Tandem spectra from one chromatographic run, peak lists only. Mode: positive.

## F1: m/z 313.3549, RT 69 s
| m/z | rel. int. |
|---|---|
| 109.115 | 100 |
| 123.015 | 79 |
| 133.077 | 65 |
| 145.045 | 48 |
| 219.169 | 47 |
| 253.041 | 43 |
| 257.292 | 83 |
| 293.145 | 59 |
| 294.937 | 68 |
| 296.195 | 42 |

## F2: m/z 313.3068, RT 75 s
| m/z | rel. int. |
|---|---|
| 109.076 | 100 |
| 123.115 | 41 |
| 133.059 | 56 |
| 145.013 | 69 |
| 149.079 | 86 |
| 207.082 | 40 |
| 237.159 | 58 |
| 240.130 | 52 |
| 257.125 | 87 |
| 294.017 | 54 |

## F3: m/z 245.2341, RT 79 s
| m/z | rel. int. |
|---|---|
| 120.067 | 100 |
| 157.004 | 8 |
| 172.062 | 7 |
| 185.075 | 7 |
| 186.203 | 28 |
| 187.096 | 16 |
| 200.005 | 6 |
| 214.993 | 8 |
| 217.031 | 30 |
| 226.154 | 8 |

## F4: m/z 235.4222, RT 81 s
| m/z | rel. int. |
|---|---|
| 159.073 | 72 |
| 175.022 | 46 |
| 185.079 | 26 |
| 189.047 | 100 |
| 191.045 | 50 |
| 193.022 | 82 |
| 203.063 | 32 |
| 207.121 | 23 |
| 216.054 | 31 |
| 217.074 | 65 |

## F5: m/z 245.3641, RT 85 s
| m/z | rel. int. |
|---|---|
| 119.080 | 11 |
| 120.048 | 82 |
| 161.179 | 10 |
| 186.166 | 19 |
| 189.084 | 5 |
| 200.025 | 8 |
| 211.053 | 7 |
| 215.986 | 6 |
| 217.095 | 100 |
| 226.086 | 12 |

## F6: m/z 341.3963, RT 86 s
| m/z | rel. int. |
|---|---|
| 109.104 | 79 |
| 253.102 | 44 |
| 265.236 | 70 |
| 271.181 | 56 |
| 304.217 | 47 |
| 312.210 | 68 |
| 319.834 | 55 |
| 322.205 | 100 |
| 326.924 | 50 |
| 336.149 | 44 |

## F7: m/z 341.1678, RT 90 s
| m/z | rel. int. |
|---|---|
| 109.047 | 59 |
| 151.087 | 68 |
| 193.022 | 67 |
| 265.160 | 89 |
| 271.094 | 67 |
| 287.805 | 58 |
| 296.169 | 66 |
| 320.984 | 100 |
| 322.146 | 95 |
| 322.999 | 88 |

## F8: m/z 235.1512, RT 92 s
| m/z | rel. int. |
|---|---|
| 147.075 | 25 |
| 157.124 | 43 |
| 159.099 | 100 |
| 161.090 | 27 |
| 175.040 | 74 |
| 189.131 | 87 |
| 191.063 | 72 |
| 193.036 | 31 |
| 203.025 | 71 |
| 216.991 | 62 |

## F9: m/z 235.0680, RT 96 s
| m/z | rel. int. |
|---|---|
| 117.015 | 21 |
| 147.121 | 28 |
| 159.071 | 61 |
| 175.048 | 100 |
| 189.126 | 60 |
| 191.097 | 59 |
| 193.084 | 35 |
| 202.986 | 23 |
| 215.036 | 29 |
| 217.133 | 38 |

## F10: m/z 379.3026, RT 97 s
| m/z | rel. int. |
|---|---|
| 157.047 | 70 |
| 159.088 | 76 |
| 171.122 | 73 |
| 251.133 | 100 |
| 252.156 | 54 |
| 253.160 | 64 |
| 309.165 | 50 |
| 332.036 | 53 |
| 334.131 | 58 |
| 361.104 | 53 |

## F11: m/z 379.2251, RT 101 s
| m/z | rel. int. |
|---|---|
| 143.124 | 36 |
| 157.081 | 63 |
| 159.099 | 83 |
| 171.067 | 100 |
| 209.100 | 36 |
| 252.046 | 55 |
| 253.116 | 65 |
| 293.191 | 47 |
| 295.211 | 80 |
| 334.082 | 38 |

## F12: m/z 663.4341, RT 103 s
| m/z | rel. int. |
|---|---|
| 495.196 | 23 |
| 496.234 | 13 |
| 551.276 | 98 |
| 551.684 | 5 |
| 552.315 | 28 |
| 600.802 | 5 |
| 607.327 | 100 |
| 607.742 | 5 |
| 608.396 | 30 |
| 639.468 | 4 |

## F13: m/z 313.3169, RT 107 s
| m/z | rel. int. |
|---|---|
| 109.058 | 100 |
| 137.078 | 65 |
| 145.057 | 67 |
| 237.289 | 66 |
| 251.064 | 67 |
| 266.050 | 76 |
| 282.906 | 66 |
| 293.995 | 61 |
| 295.203 | 70 |
| 296.052 | 59 |

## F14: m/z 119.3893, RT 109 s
| m/z | rel. int. |
|---|---|
| 101.021 | 100 |

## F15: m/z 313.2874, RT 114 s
| m/z | rel. int. |
|---|---|
| 109.120 | 82 |
| 125.094 | 54 |
| 145.043 | 87 |
| 251.049 | 100 |
| 251.977 | 61 |
| 254.129 | 52 |
| 267.031 | 66 |
| 268.077 | 71 |
| 277.020 | 60 |
| 293.134 | 74 |

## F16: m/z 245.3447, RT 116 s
| m/z | rel. int. |
|---|---|
| 120.121 | 100 |
| 161.099 | 24 |
| 163.209 | 13 |
| 182.951 | 28 |
| 186.192 | 54 |
| 187.082 | 11 |
| 215.077 | 16 |
| 217.125 | 92 |
| 228.021 | 12 |
| 228.928 | 12 |

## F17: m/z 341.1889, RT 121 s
| m/z | rel. int. |
|---|---|
| 111.108 | 76 |
| 177.159 | 62 |
| 266.250 | 64 |
| 283.979 | 65 |
| 294.948 | 67 |
| 304.207 | 100 |
| 322.010 | 82 |
| 323.172 | 75 |
| 324.021 | 58 |
| 336.144 | 71 |

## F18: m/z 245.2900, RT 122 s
| m/z | rel. int. |
|---|---|
| 120.071 | 100 |
| 185.162 | 17 |
| 186.100 | 24 |
| 196.921 | 16 |
| 200.116 | 15 |
| 203.050 | 13 |
| 217.080 | 70 |
| 224.999 | 14 |
| 225.931 | 24 |
| 226.942 | 20 |

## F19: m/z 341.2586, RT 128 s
| m/z | rel. int. |
|---|---|
| 109.071 | 40 |
| 123.125 | 100 |
| 151.127 | 50 |
| 162.007 | 39 |
| 233.210 | 61 |
| 257.053 | 38 |
| 265.195 | 57 |
| 309.953 | 51 |
| 323.318 | 41 |
| 323.978 | 40 |

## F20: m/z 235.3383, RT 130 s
| m/z | rel. int. |
|---|---|
| 147.093 | 43 |
| 157.084 | 49 |
| 159.060 | 46 |
| 175.068 | 58 |
| 185.015 | 67 |
| 189.090 | 100 |
| 191.055 | 30 |
| 202.998 | 47 |
| 207.138 | 43 |
| 217.106 | 37 |

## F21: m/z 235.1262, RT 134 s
| m/z | rel. int. |
|---|---|
| 131.094 | 55 |
| 147.001 | 43 |
| 151.031 | 30 |
| 159.100 | 99 |
| 175.057 | 90 |
| 185.034 | 40 |
| 189.057 | 100 |
| 191.099 | 78 |
| 203.096 | 74 |
| 215.113 | 41 |

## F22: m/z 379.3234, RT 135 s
| m/z | rel. int. |
|---|---|
| 145.055 | 35 |
| 157.048 | 42 |
| 159.135 | 45 |
| 171.107 | 42 |
| 199.081 | 27 |
| 252.060 | 31 |
| 253.143 | 72 |
| 295.218 | 42 |
| 334.104 | 100 |
| 361.042 | 28 |

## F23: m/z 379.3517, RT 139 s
| m/z | rel. int. |
|---|---|
| 158.978 | 35 |
| 171.049 | 61 |
| 197.095 | 41 |
| 239.174 | 66 |
| 253.145 | 100 |
| 293.207 | 35 |
| 295.203 | 66 |
| 309.238 | 49 |
| 333.956 | 75 |
| 334.178 | 35 |

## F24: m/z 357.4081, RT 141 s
| m/z | rel. int. |
|---|---|
| 133.048 | 100 |
| 145.066 | 72 |
| 176.950 | 63 |
| 195.067 | 75 |
| 251.071 | 57 |
| 269.135 | 44 |
| 283.016 | 47 |
| 313.114 | 47 |
| 328.164 | 61 |
| 339.261 | 99 |

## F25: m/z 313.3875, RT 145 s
| m/z | rel. int. |
|---|---|
| 123.127 | 40 |
| 133.068 | 62 |
| 145.083 | 46 |
| 165.145 | 51 |
| 172.199 | 52 |
| 222.147 | 44 |
| 257.258 | 100 |
| 266.029 | 48 |
| 283.889 | 41 |
| 311.799 | 40 |

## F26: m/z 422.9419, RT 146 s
| m/z | rel. int. |
|---|---|
| 239.101 | 75 |
| 253.003 | 79 |
| 311.960 | 70 |
| 313.222 | 100 |
| 335.078 | 62 |
| 354.374 | 83 |
| 363.075 | 91 |
| 399.146 | 76 |
| 404.967 | 76 |
| 405.963 | 66 |

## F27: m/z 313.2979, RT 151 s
| m/z | rel. int. |
|---|---|
| 123.110 | 100 |
| 132.981 | 94 |
| 151.096 | 60 |
| 159.069 | 88 |
| 177.096 | 97 |
| 219.208 | 68 |
| 257.303 | 74 |
| 265.938 | 76 |
| 311.361 | 87 |
| 311.721 | 61 |

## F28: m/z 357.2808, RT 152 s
| m/z | rel. int. |
|---|---|
| 133.038 | 97 |
| 145.108 | 48 |
| 151.037 | 39 |
| 189.068 | 26 |
| 251.067 | 55 |
| 265.267 | 37 |
| 283.174 | 38 |
| 311.835 | 25 |
| 337.089 | 30 |
| 339.293 | 100 |

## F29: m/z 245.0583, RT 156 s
| m/z | rel. int. |
|---|---|
| 120.024 | 83 |
| 175.150 | 15 |
| 186.061 | 11 |
| 197.116 | 12 |
| 214.992 | 23 |
| 217.090 | 100 |
| 225.166 | 37 |
| 226.254 | 17 |
| 228.028 | 13 |
| 235.272 | 20 |

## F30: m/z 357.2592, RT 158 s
| m/z | rel. int. |
|---|---|
| 133.042 | 100 |
| 189.026 | 31 |
| 207.025 | 30 |
| 247.170 | 27 |
| 251.083 | 26 |
| 265.213 | 24 |
| 269.094 | 53 |
| 338.928 | 30 |
| 339.144 | 25 |
| 339.403 | 34 |

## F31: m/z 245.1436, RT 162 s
| m/z | rel. int. |
|---|---|
| 120.082 | 100 |
| 147.042 | 28 |
| 175.053 | 18 |
| 186.210 | 42 |
| 189.043 | 36 |
| 201.147 | 19 |
| 216.053 | 23 |
| 217.059 | 97 |
| 227.142 | 26 |
| 241.917 | 17 |

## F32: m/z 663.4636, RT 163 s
| m/z | rel. int. |
|---|---|
| 495.234 | 33 |
| 496.291 | 25 |
| 551.283 | 100 |
| 552.326 | 23 |
| 599.965 | 9 |
| 607.281 | 86 |
| 607.453 | 27 |
| 608.284 | 32 |
| 615.992 | 6 |
| 616.996 | 7 |

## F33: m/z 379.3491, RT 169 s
| m/z | rel. int. |
|---|---|
| 133.042 | 35 |
| 157.062 | 36 |
| 251.165 | 40 |
| 252.131 | 29 |
| 253.177 | 100 |
| 296.098 | 30 |
| 313.085 | 29 |
| 334.082 | 44 |
| 360.202 | 42 |
| 361.218 | 33 |

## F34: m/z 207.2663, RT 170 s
| m/z | rel. int. |
|---|---|
| 139.022 | 39 |
| 149.991 | 14 |
| 151.146 | 24 |
| 175.986 | 6 |
| 176.991 | 42 |
| 181.865 | 33 |
| 186.904 | 23 |
| 187.213 | 23 |
| 188.177 | 21 |
| 189.028 | 100 |

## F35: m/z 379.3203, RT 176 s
| m/z | rel. int. |
|---|---|
| 159.195 | 88 |
| 187.178 | 68 |
| 253.010 | 100 |
| 296.202 | 44 |
| 297.047 | 54 |
| 309.145 | 69 |
| 318.867 | 42 |
| 336.679 | 44 |
| 338.991 | 88 |
| 360.136 | 44 |

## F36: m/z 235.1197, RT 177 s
| m/z | rel. int. |
|---|---|
| 146.983 | 39 |
| 157.053 | 37 |
| 159.101 | 71 |
| 161.009 | 42 |
| 175.069 | 61 |
| 185.006 | 80 |
| 189.114 | 100 |
| 191.094 | 64 |
| 203.041 | 53 |
| 232.949 | 38 |

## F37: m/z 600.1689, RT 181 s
| m/z | rel. int. |
|---|---|
| 359.128 | 27 |
| 360.042 | 8 |
| 374.059 | 23 |
| 390.068 | 65 |
| 391.038 | 26 |
| 403.050 | 17 |
| 418.052 | 100 |
| 419.045 | 23 |
| 420.053 | 10 |
| 540.023 | 28 |

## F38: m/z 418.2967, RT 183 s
| m/z | rel. int. |
|---|---|
| 245.102 | 6 |
| 344.054 | 5 |
| 347.988 | 4 |
| 358.958 | 12 |
| 362.082 | 10 |
| 375.140 | 4 |
| 390.037 | 9 |
| 400.014 | 7 |
| 401.188 | 100 |
| 402.199 | 19 |

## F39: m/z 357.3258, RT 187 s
| m/z | rel. int. |
|---|---|
| 133.024 | 100 |
| 145.025 | 47 |
| 151.071 | 13 |
| 177.054 | 23 |
| 189.065 | 25 |
| 207.026 | 36 |
| 251.076 | 19 |
| 313.068 | 16 |
| 314.130 | 13 |
| 339.148 | 31 |

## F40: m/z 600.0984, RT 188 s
| m/z | rel. int. |
|---|---|
| 414.999 | 40 |
| 418.088 | 100 |
| 480.211 | 36 |
| 504.041 | 90 |
| 510.022 | 36 |
| 532.853 | 49 |
| 540.120 | 57 |
| 555.848 | 35 |
| 582.051 | 38 |
| 582.914 | 47 |

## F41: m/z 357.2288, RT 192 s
| m/z | rel. int. |
|---|---|
| 133.077 | 69 |
| 145.074 | 38 |
| 251.048 | 33 |
| 281.066 | 40 |
| 281.978 | 31 |
| 282.896 | 31 |
| 284.314 | 30 |
| 292.912 | 27 |
| 313.898 | 100 |
| 314.147 | 58 |

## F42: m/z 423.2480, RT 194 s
| m/z | rel. int. |
|---|---|
| 291.138 | 14 |
| 337.878 | 15 |
| 344.125 | 15 |
| 359.894 | 17 |
| 361.997 | 13 |
| 376.170 | 19 |
| 379.016 | 25 |
| 388.055 | 20 |
| 404.070 | 100 |
| 405.024 | 53 |

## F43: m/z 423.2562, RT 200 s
| m/z | rel. int. |
|---|---|
| 346.066 | 11 |
| 364.041 | 3 |
| 379.134 | 4 |
| 404.068 | 100 |
| 405.083 | 26 |
| 406.044 | 5 |

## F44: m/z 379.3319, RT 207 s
| m/z | rel. int. |
|---|---|
| 199.048 | 42 |
| 253.168 | 37 |
| 287.038 | 42 |
| 293.135 | 46 |
| 294.084 | 52 |
| 295.107 | 100 |
| 295.869 | 41 |
| 356.778 | 40 |
| 359.255 | 44 |
| 359.986 | 61 |

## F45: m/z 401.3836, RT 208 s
| m/z | rel. int. |
|---|---|
| 133.094 | 100 |
| 145.049 | 42 |
| 177.083 | 31 |
| 189.031 | 29 |
| 195.052 | 22 |
| 207.040 | 20 |
| 251.089 | 29 |
| 295.102 | 41 |
| 313.140 | 45 |
| 357.177 | 39 |

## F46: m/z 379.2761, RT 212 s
| m/z | rel. int. |
|---|---|
| 251.139 | 56 |
| 254.158 | 55 |
| 255.126 | 46 |
| 288.098 | 82 |
| 295.167 | 50 |
| 309.169 | 60 |
| 315.986 | 51 |
| 342.877 | 65 |
| 359.108 | 52 |
| 360.190 | 100 |

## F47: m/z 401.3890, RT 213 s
| m/z | rel. int. |
|---|---|
| 133.076 | 100 |
| 145.071 | 66 |
| 177.035 | 41 |
| 189.025 | 42 |
| 195.075 | 34 |
| 207.042 | 34 |
| 251.079 | 52 |
| 295.077 | 33 |
| 313.119 | 66 |
| 357.173 | 54 |

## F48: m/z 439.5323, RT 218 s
| m/z | rel. int. |
|---|---|
| 307.102 | 22 |
| 351.134 | 80 |
| 372.731 | 21 |
| 393.010 | 22 |
| 395.100 | 100 |
| 420.241 | 42 |
| 421.119 | 43 |
| 422.091 | 63 |
| 423.199 | 22 |
| 437.831 | 19 |

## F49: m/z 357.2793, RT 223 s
| m/z | rel. int. |
|---|---|
| 133.093 | 100 |
| 145.041 | 53 |
| 177.033 | 21 |
| 188.993 | 34 |
| 194.983 | 30 |
| 207.038 | 27 |
| 251.056 | 68 |
| 269.056 | 20 |
| 295.055 | 15 |
| 313.001 | 16 |

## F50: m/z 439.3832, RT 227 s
| m/z | rel. int. |
|---|---|
| 307.083 | 26 |
| 338.133 | 19 |
| 351.063 | 65 |
| 352.136 | 20 |
| 379.106 | 23 |
| 394.157 | 21 |
| 395.083 | 100 |
| 411.068 | 20 |
| 420.963 | 26 |
| 421.469 | 19 |

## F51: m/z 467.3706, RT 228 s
| m/z | rel. int. |
|---|---|
| 406.267 | 21 |
| 422.074 | 75 |
| 423.268 | 100 |
| 424.217 | 20 |
| 433.079 | 22 |
| 436.855 | 22 |
| 447.254 | 30 |
| 448.208 | 65 |
| 448.953 | 40 |
| 449.220 | 45 |

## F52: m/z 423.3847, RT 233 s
| m/z | rel. int. |
|---|---|
| 273.096 | 18 |
| 291.116 | 12 |
| 314.941 | 15 |
| 317.099 | 11 |
| 358.147 | 16 |
| 361.111 | 47 |
| 379.125 | 100 |
| 404.114 | 20 |
| 405.976 | 31 |
| 406.340 | 21 |

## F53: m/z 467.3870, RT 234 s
| m/z | rel. int. |
|---|---|
| 317.177 | 7 |
| 379.163 | 17 |
| 405.144 | 14 |
| 423.174 | 100 |
| 424.161 | 11 |
| 445.250 | 11 |
| 446.229 | 42 |
| 447.200 | 79 |
| 448.222 | 34 |
| 449.238 | 10 |

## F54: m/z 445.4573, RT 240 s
| m/z | rel. int. |
|---|---|
| 133.079 | 100 |
| 145.041 | 50 |
| 177.091 | 59 |
| 189.092 | 45 |
| 239.109 | 41 |
| 251.112 | 56 |
| 295.125 | 49 |
| 339.126 | 41 |
| 357.135 | 78 |
| 401.184 | 73 |

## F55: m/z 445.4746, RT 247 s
| m/z | rel. int. |
|---|---|
| 133.018 | 81 |
| 145.072 | 54 |
| 177.050 | 100 |
| 189.018 | 58 |
| 215.132 | 45 |
| 239.076 | 57 |
| 251.089 | 70 |
| 295.086 | 48 |
| 357.117 | 54 |
| 401.158 | 68 |

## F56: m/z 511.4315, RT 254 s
| m/z | rel. int. |
|---|---|
| 229.178 | 32 |
| 302.865 | 7 |
| 316.927 | 12 |
| 423.145 | 15 |
| 450.038 | 20 |
| 467.233 | 100 |
| 468.243 | 7 |
| 469.240 | 10 |
| 493.121 | 21 |
| 497.771 | 15 |

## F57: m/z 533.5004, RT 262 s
| m/z | rel. int. |
|---|---|
| 177.090 | 90 |
| 188.965 | 29 |
| 215.029 | 40 |
| 239.097 | 43 |
| 251.165 | 30 |
| 295.088 | 51 |
| 327.120 | 36 |
| 445.211 | 81 |
| 489.247 | 100 |
| 515.166 | 34 |

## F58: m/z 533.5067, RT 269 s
| m/z | rel. int. |
|---|---|
| 177.066 | 86 |
| 214.990 | 38 |
| 221.013 | 38 |
| 259.035 | 60 |
| 283.079 | 50 |
| 339.110 | 46 |
| 383.150 | 34 |
| 445.120 | 74 |
| 489.295 | 100 |
| 516.195 | 33 |

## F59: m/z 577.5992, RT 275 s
| m/z | rel. int. |
|---|---|
| 177.091 | 100 |
| 189.094 | 41 |
| 215.080 | 42 |
| 239.127 | 57 |
| 295.139 | 52 |
| 339.130 | 55 |
| 383.168 | 30 |
| 427.161 | 60 |
| 489.253 | 77 |
| 533.254 | 42 |

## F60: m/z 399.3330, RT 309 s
| m/z | rel. int. |
|---|---|
| 133.059 | 100 |
| 192.068 | 75 |
| 195.018 | 62 |
| 214.108 | 84 |
| 236.014 | 92 |
| 258.010 | 46 |
| 327.198 | 62 |
| 371.146 | 49 |
| 377.088 | 45 |
| 382.054 | 55 |

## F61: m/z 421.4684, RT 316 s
| m/z | rel. int. |
|---|---|
| 133.052 | 7 |
| 344.071 | 6 |
| 358.092 | 13 |
| 359.099 | 8 |
| 360.069 | 100 |
| 361.107 | 32 |
| 402.045 | 15 |
| 404.074 | 52 |
| 405.128 | 17 |
| 407.070 | 22 |

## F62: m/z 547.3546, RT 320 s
| m/z | rel. int. |
|---|---|
| 457.161 | 3 |
| 467.065 | 3 |
| 485.061 | 100 |
| 486.062 | 33 |
| 487.066 | 4 |
| 503.076 | 16 |
| 504.113 | 5 |
| 511.081 | 4 |
| 529.010 | 54 |
| 530.016 | 15 |

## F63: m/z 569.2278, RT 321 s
| m/z | rel. int. |
|---|---|
| 309.013 | 8 |
| 445.032 | 18 |
| 463.104 | 5 |
| 481.182 | 5 |
| 507.021 | 25 |
| 508.046 | 9 |
| 525.044 | 100 |
| 526.032 | 18 |
| 551.002 | 70 |
| 551.962 | 15 |

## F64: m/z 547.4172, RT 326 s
| m/z | rel. int. |
|---|---|
| 459.123 | 4 |
| 461.108 | 5 |
| 483.176 | 7 |
| 485.069 | 100 |
| 486.063 | 38 |
| 501.050 | 4 |
| 503.046 | 17 |
| 529.044 | 51 |
| 530.029 | 17 |
| 531.205 | 8 |

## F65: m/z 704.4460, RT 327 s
| m/z | rel. int. |
|---|---|
| 493.045 | 6 |
| 511.026 | 3 |
| 513.033 | 10 |
| 514.052 | 5 |
| 529.036 | 82 |
| 530.075 | 34 |
| 531.071 | 100 |
| 532.064 | 30 |
| 533.127 | 8 |
| 640.070 | 3 |

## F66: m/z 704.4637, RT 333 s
| m/z | rel. int. |
|---|---|
| 493.083 | 4 |
| 513.036 | 13 |
| 528.040 | 3 |
| 529.052 | 100 |
| 530.059 | 22 |
| 531.102 | 94 |
| 532.072 | 35 |
| 533.063 | 5 |
| 685.025 | 5 |
| 686.056 | 5 |

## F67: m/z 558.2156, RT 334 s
| m/z | rel. int. |
|---|---|
| 339.020 | 28 |
| 348.981 | 25 |
| 365.008 | 25 |
| 366.929 | 5 |
| 390.109 | 21 |
| 391.110 | 8 |
| 497.011 | 8 |
| 498.981 | 100 |
| 540.983 | 31 |
| 556.215 | 52 |

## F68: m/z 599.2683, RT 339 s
| m/z | rel. int. |
|---|---|
| 446.064 | 8 |
| 474.043 | 10 |
| 493.049 | 4 |
| 537.178 | 4 |
| 553.016 | 47 |
| 554.002 | 100 |
| 555.011 | 22 |
| 555.974 | 5 |
| 580.925 | 9 |
| 599.266 | 62 |

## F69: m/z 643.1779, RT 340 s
| m/z | rel. int. |
|---|---|
| 385.229 | 12 |
| 555.177 | 12 |
| 599.160 | 26 |
| 600.328 | 12 |
| 606.226 | 12 |
| 623.155 | 100 |
| 624.101 | 67 |
| 625.042 | 22 |
| 625.233 | 13 |
| 629.772 | 14 |

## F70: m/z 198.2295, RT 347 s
| m/z | rel. int. |
|---|---|
| 111.059 | 9 |
| 125.012 | 33 |
| 126.024 | 6 |
| 127.027 | 5 |
| 139.013 | 40 |
| 142.039 | 10 |
| 153.066 | 100 |
| 156.016 | 5 |
| 180.039 | 26 |
| 181.046 | 68 |

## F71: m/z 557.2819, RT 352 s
| m/z | rel. int. |
|---|---|
| 439.093 | 9 |
| 467.108 | 9 |
| 495.057 | 48 |
| 496.088 | 19 |
| 513.040 | 100 |
| 514.048 | 27 |
| 521.024 | 7 |
| 529.037 | 15 |
| 538.978 | 28 |
| 539.999 | 7 |

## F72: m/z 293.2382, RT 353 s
| m/z | rel. int. |
|---|---|
| 239.004 | 7 |
| 247.012 | 3 |
| 257.018 | 94 |
| 258.044 | 11 |
| 275.030 | 100 |
| 276.039 | 15 |

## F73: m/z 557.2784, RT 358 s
| m/z | rel. int. |
|---|---|
| 339.000 | 49 |
| 340.003 | 8 |
| 467.105 | 12 |
| 495.111 | 59 |
| 496.080 | 19 |
| 513.079 | 100 |
| 514.063 | 24 |
| 528.987 | 16 |
| 539.031 | 39 |
| 555.247 | 90 |

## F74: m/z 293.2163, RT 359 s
| m/z | rel. int. |
|---|---|
| 203.104 | 4 |
| 229.051 | 6 |
| 231.115 | 5 |
| 239.041 | 6 |
| 247.064 | 9 |
| 257.041 | 86 |
| 258.048 | 17 |
| 275.031 | 100 |
| 276.016 | 10 |

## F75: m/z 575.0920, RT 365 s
| m/z | rel. int. |
|---|---|
| 325.011 | 54 |
| 325.981 | 10 |
| 487.157 | 9 |
| 513.055 | 21 |
| 531.074 | 9 |
| 536.983 | 10 |
| 555.060 | 100 |
| 556.044 | 41 |
| 557.006 | 98 |
| 557.998 | 32 |

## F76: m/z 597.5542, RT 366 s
| m/z | rel. int. |
|---|---|
| 289.044 | 15 |
| 310.992 | 40 |
| 535.010 | 20 |
| 555.267 | 17 |
| 561.084 | 18 |
| 578.198 | 31 |
| 579.005 | 100 |
| 579.298 | 41 |
| 579.931 | 21 |
| 580.988 | 27 |

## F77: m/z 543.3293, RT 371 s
| m/z | rel. int. |
|---|---|
| 279.003 | 8 |
| 324.986 | 100 |
| 325.985 | 20 |
| 497.027 | 3 |
| 499.029 | 12 |
| 500.045 | 4 |
| 515.056 | 9 |
| 524.997 | 6 |
| 525.979 | 3 |

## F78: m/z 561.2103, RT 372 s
| m/z | rel. int. |
|---|---|
| 324.991 | 80 |
| 453.083 | 21 |
| 471.122 | 25 |
| 497.041 | 45 |
| 499.036 | 35 |
| 500.058 | 15 |
| 515.018 | 64 |
| 516.030 | 21 |
| 543.041 | 100 |
| 544.020 | 30 |

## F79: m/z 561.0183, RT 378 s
| m/z | rel. int. |
|---|---|
| 324.982 | 67 |
| 453.035 | 24 |
| 471.044 | 24 |
| 497.027 | 46 |
| 499.027 | 35 |
| 500.940 | 16 |
| 515.029 | 64 |
| 516.036 | 26 |
| 543.022 | 100 |
| 543.956 | 24 |

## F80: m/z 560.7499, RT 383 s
| m/z | rel. int. |
|---|---|
| 298.992 | 22 |
| 324.975 | 62 |
| 453.070 | 21 |
| 497.042 | 43 |
| 499.036 | 33 |
| 515.045 | 81 |
| 525.047 | 55 |
| 540.981 | 22 |
| 543.025 | 100 |
| 544.065 | 25 |

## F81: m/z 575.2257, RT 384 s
| m/z | rel. int. |
|---|---|
| 513.054 | 13 |
| 516.985 | 11 |
| 529.003 | 52 |
| 530.000 | 20 |
| 531.005 | 7 |
| 547.005 | 39 |
| 547.956 | 15 |
| 556.982 | 100 |
| 558.002 | 31 |
| 559.013 | 9 |

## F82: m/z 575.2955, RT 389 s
| m/z | rel. int. |
|---|---|
| 358.944 | 100 |
| 512.048 | 18 |
| 513.030 | 19 |
| 529.014 | 23 |
| 531.050 | 25 |
| 547.036 | 37 |
| 556.023 | 34 |
| 557.024 | 97 |
| 557.970 | 33 |
| 559.008 | 16 |

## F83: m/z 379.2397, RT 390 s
| m/z | rel. int. |
|---|---|
| 201.074 | 24 |
| 215.103 | 19 |
| 219.063 | 20 |
| 297.117 | 29 |
| 325.158 | 36 |
| 329.167 | 25 |
| 343.168 | 45 |
| 347.144 | 50 |
| 359.170 | 41 |
| 361.135 | 100 |

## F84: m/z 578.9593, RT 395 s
| m/z | rel. int. |
|---|---|
| 298.988 | 24 |
| 358.944 | 22 |
| 517.051 | 30 |
| 533.015 | 72 |
| 534.029 | 22 |
| 543.015 | 30 |
| 559.030 | 60 |
| 560.066 | 30 |
| 561.040 | 100 |
| 562.014 | 37 |

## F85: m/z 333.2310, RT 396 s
| m/z | rel. int. |
|---|---|
| 272.927 | 5 |
| 289.004 | 100 |
| 289.983 | 20 |
| 290.990 | 6 |
| 304.051 | 9 |
| 305.010 | 86 |
| 306.042 | 13 |
| 307.083 | 4 |
| 313.108 | 6 |
| 315.015 | 12 |

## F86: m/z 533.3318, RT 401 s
| m/z | rel. int. |
|---|---|
| 284.987 | 51 |
| 453.042 | 37 |
| 471.063 | 46 |
| 472.065 | 20 |
| 487.030 | 20 |
| 489.059 | 31 |
| 497.006 | 99 |
| 498.015 | 27 |
| 515.023 | 100 |
| 516.036 | 26 |

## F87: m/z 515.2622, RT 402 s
| m/z | rel. int. |
|---|---|
| 453.000 | 16 |
| 454.057 | 5 |
| 464.982 | 6 |
| 468.997 | 23 |
| 470.001 | 8 |
| 471.061 | 24 |
| 487.031 | 11 |
| 497.004 | 100 |
| 498.019 | 30 |
| 499.019 | 19 |

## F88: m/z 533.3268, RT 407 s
| m/z | rel. int. |
|---|---|
| 284.992 | 40 |
| 453.066 | 48 |
| 454.075 | 14 |
| 471.089 | 40 |
| 487.045 | 19 |
| 489.081 | 35 |
| 497.046 | 81 |
| 498.024 | 22 |
| 515.019 | 100 |
| 516.008 | 30 |

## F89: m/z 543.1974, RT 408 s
| m/z | rel. int. |
|---|---|
| 325.028 | 14 |
| 497.051 | 10 |
| 498.087 | 4 |
| 499.082 | 9 |
| 501.046 | 61 |
| 502.044 | 20 |
| 507.043 | 9 |
| 525.040 | 100 |
| 526.022 | 30 |
| 527.017 | 8 |

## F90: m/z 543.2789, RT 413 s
| m/z | rel. int. |
|---|---|
| 324.997 | 10 |
| 497.051 | 13 |
| 499.084 | 5 |
| 501.051 | 51 |
| 502.033 | 17 |
| 507.013 | 11 |
| 508.002 | 5 |
| 525.027 | 100 |
| 526.017 | 33 |
| 527.036 | 6 |

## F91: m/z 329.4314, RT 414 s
| m/z | rel. int. |
|---|---|
| 145.133 | 12 |
| 147.100 | 12 |
| 187.188 | 19 |
| 189.132 | 13 |
| 251.135 | 14 |
| 273.145 | 12 |
| 287.095 | 10 |
| 293.157 | 59 |
| 311.160 | 100 |
| 312.156 | 25 |

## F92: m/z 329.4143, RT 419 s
| m/z | rel. int. |
|---|---|
| 147.122 | 11 |
| 187.126 | 24 |
| 189.091 | 13 |
| 247.118 | 13 |
| 251.105 | 12 |
| 273.093 | 24 |
| 293.125 | 51 |
| 294.181 | 11 |
| 311.149 | 100 |
| 312.156 | 30 |

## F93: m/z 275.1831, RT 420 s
| m/z | rel. int. |
|---|---|
| 157.084 | 9 |
| 205.016 | 30 |
| 214.928 | 12 |
| 228.115 | 11 |
| 228.949 | 18 |
| 233.103 | 8 |
| 237.038 | 10 |
| 255.174 | 44 |
| 256.984 | 100 |
| 259.959 | 15 |

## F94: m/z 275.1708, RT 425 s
| m/z | rel. int. |
|---|---|
| 196.053 | 11 |
| 201.021 | 10 |
| 204.980 | 18 |
| 229.043 | 24 |
| 232.147 | 13 |
| 233.147 | 10 |
| 255.081 | 61 |
| 256.118 | 16 |
| 256.954 | 100 |
| 257.968 | 13 |

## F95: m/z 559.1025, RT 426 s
| m/z | rel. int. |
|---|---|
| 306.997 | 36 |
| 308.013 | 61 |
| 309.015 | 8 |
| 513.099 | 13 |
| 514.014 | 60 |
| 515.006 | 19 |
| 530.990 | 100 |
| 531.998 | 28 |
| 541.024 | 19 |
| 543.028 | 18 |

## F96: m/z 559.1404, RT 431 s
| m/z | rel. int. |
|---|---|
| 307.012 | 27 |
| 308.023 | 21 |
| 323.011 | 12 |
| 469.114 | 9 |
| 497.079 | 12 |
| 515.029 | 10 |
| 531.042 | 6 |
| 541.036 | 100 |
| 542.038 | 36 |
| 543.092 | 7 |

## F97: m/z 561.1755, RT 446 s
| m/z | rel. int. |
|---|---|
| 340.992 | 47 |
| 497.024 | 49 |
| 501.074 | 39 |
| 515.056 | 100 |
| 516.051 | 38 |
| 517.054 | 22 |
| 525.015 | 100 |
| 526.000 | 33 |
| 543.022 | 100 |
| 544.004 | 34 |

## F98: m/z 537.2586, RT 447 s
| m/z | rel. int. |
|---|---|
| 265.048 | 20 |
| 475.032 | 18 |
| 476.048 | 15 |
| 491.049 | 63 |
| 492.084 | 18 |
| 495.023 | 10 |
| 518.069 | 9 |
| 519.004 | 100 |
| 520.009 | 28 |
| 521.049 | 17 |

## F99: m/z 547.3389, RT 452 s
| m/z | rel. int. |
|---|---|
| 217.012 | 13 |
| 257.037 | 5 |
| 272.998 | 30 |
| 274.993 | 100 |
| 276.010 | 14 |
| 459.002 | 4 |
| 461.035 | 11 |
| 469.006 | 5 |
| 498.063 | 6 |
| 529.062 | 4 |

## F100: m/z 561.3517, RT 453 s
| m/z | rel. int. |
|---|---|
| 341.009 | 31 |
| 497.070 | 31 |
| 501.062 | 19 |
| 515.060 | 66 |
| 517.067 | 52 |
| 525.037 | 68 |
| 526.028 | 23 |
| 543.027 | 100 |
| 544.007 | 36 |
| 544.958 | 21 |

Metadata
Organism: Fungi
Instrument: amaZon X
Preparation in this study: Crude extracts of fungal strains in pure culture analysed by UPLC-ESI-MS/MS on an amaZon X ion trap.
Method: UPLC-ESI-MS/MS, amaZon X
Setting: root endosphere isolate
Material: crude extract of pure fungal culture
Data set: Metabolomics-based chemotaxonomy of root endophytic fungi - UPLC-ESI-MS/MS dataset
